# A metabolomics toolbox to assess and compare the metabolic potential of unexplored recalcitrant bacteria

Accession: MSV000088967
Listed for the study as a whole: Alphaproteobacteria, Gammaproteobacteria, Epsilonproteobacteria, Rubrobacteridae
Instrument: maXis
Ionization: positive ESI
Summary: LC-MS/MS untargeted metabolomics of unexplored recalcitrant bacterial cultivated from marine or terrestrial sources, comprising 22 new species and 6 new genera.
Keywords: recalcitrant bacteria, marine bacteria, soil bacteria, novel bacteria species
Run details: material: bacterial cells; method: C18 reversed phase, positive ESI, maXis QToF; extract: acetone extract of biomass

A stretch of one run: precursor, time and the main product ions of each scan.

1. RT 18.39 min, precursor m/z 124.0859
# S [50-100%]
124.0875
# M [10-50%]
122.0970
# W [0-10%]
83.0605

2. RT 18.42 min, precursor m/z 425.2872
# S [50-100%]
425.2872
# M [10-50%]
287.1964
# W [0-10%]
288.1999

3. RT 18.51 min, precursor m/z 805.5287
# S [50-100%]
805.5279
# W [0-10%]
281.1800

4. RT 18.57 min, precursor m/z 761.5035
# S [50-100%]
761.5027
# W [0-10%]
226.9532

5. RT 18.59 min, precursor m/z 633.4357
# S [50-100%]
633.4341
# M [10-50%]
226.9522

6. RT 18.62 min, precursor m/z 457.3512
# S [50-100%]
457.3505

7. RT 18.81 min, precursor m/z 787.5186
# S [50-100%]
787.5178
# W [0-10%]
226.9520

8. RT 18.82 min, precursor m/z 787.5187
# S [50-100%]
787.5184

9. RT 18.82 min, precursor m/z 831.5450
# S [50-100%]
831.5451
# W [0-10%]
90.9768 226.9517 551.3036

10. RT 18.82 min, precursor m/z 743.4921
# S [50-100%]
743.4926
# W [0-10%]
226.9523

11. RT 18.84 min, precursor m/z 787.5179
# S [50-100%]
787.5187
# W [0-10%]
507.2795

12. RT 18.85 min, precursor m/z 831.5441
# S [50-100%]
831.5449
# W [0-10%]
551.3049 623.3253
